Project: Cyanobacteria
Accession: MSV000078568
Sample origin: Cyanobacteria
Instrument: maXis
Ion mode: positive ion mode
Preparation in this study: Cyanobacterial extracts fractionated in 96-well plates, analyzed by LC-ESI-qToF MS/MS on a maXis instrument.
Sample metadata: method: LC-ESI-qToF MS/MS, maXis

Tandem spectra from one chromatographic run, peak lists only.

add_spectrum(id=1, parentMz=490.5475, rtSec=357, msms=[(490.4431, 100)])

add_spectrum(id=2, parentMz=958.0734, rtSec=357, msms=[(915.2083, 4), (825.5449, 4), (765.2403, 4), (526.5074, 3), (493.4408, 8), (492.5070, 3), (492.4396, 28), (491.4456, 41), (490.9444, 4), (490.5224, 3), (490.4413, 100), (287.0556, 3), (227.0367, 3), (130.0353, 4)])

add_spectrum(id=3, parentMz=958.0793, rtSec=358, msms=[(958.0663, 10), (872.0501, 3), (840.8127, 3), (679.6216, 3), (493.5520, 4), (493.5085, 3), (492.5437, 32), (491.5517, 33), (490.5472, 100), (380.1225, 3), (272.2620, 3), (201.1290, 3), (182.1537, 3), (151.1220, 3)])

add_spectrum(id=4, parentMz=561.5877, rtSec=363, msms=[(561.5887, 100), (525.5894, 8), (412.4795, 2), (390.4826, 6), (301.2872, 3), (279.2868, 3), (262.2901, 2), (249.2352, 2), (248.2318, 9), (220.2196, 2), (184.2079, 2), (166.1791, 7), (138.1702, 3), (135.1182, 4)])

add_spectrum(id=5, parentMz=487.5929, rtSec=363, msms=[(485.5686, 35), (473.5615, 64), (444.4372, 35), (408.4301, 40), (374.4353, 41), (363.3489, 35), (361.4358, 36), (360.4141, 35), (358.4283, 65), (341.2946, 35), (247.7563, 41), (199.1639, 53), (169.2180, 45), (164.1982, 100)])

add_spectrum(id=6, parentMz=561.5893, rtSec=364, msms=[(561.5898, 100), (526.5921, 2), (525.5899, 4), (372.4603, 1), (301.2798, 1), (279.2894, 2), (249.2333, 2), (248.2312, 6), (220.2205, 2), (188.1746, 1), (166.1798, 8), (153.1395, 2), (138.1690, 2), (135.1199, 4)])

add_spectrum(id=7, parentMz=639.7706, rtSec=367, msms=[(639.7723, 100), (405.2831, 9), (323.2282, 11), (295.1030, 10), (292.2520, 10), (289.1847, 12), (279.2977, 11), (247.1741, 11), (205.1765, 9), (201.0810, 9), (171.1625, 13), (164.1975, 9), (164.1312, 12), (157.1776, 10)])

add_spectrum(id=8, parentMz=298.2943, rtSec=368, msms=[(298.2942, 94), (290.2754, 59), (289.8009, 59), (289.2673, 100), (288.7686, 58), (288.2608, 59), (287.9305, 53), (279.2112, 67), (271.2909, 80), (254.1241, 64), (233.1831, 54), (172.1193, 58), (160.1252, 69), (149.1470, 72)])

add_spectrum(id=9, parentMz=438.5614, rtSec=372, msms=[(371.3726, 72), (305.3608, 63), (301.3146, 77), (273.3355, 69), (270.3136, 100), (267.3331, 62), (255.2928, 74), (253.3178, 67), (251.3008, 71), (239.2881, 59), (215.2453, 72), (213.2597, 59), (211.2444, 60), (199.2317, 98)])

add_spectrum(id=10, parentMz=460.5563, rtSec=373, msms=[(460.5555, 100), (457.4951, 6), (429.5243, 8), (417.2771, 6), (387.4242, 8), (383.3418, 9), (382.2477, 7), (378.4366, 5), (321.3811, 6), (233.2378, 6), (225.2745, 7), (209.2672, 6), (153.1766, 7)])

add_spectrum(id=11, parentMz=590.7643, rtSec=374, msms=[(590.7638, 100), (574.7274, 25), (573.7336, 51), (555.6384, 22), (526.6209, 37), (460.5594, 27), (455.2505, 20), (447.5108, 46), (301.3098, 35), (279.2844, 28), (202.1944, 20), (200.1734, 21), (133.1601, 25), (126.1331, 19)])

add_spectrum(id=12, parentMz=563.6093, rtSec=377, msms=[(563.6094, 100), (561.5870, 2), (529.6205, 2), (528.6038, 3), (527.6084, 4), (426.5072, 4), (289.2794, 4), (274.2429, 2), (267.2856, 2), (236.2236, 6), (227.0821, 2), (166.1794, 13), (153.1427, 3), (138.1707, 7)])
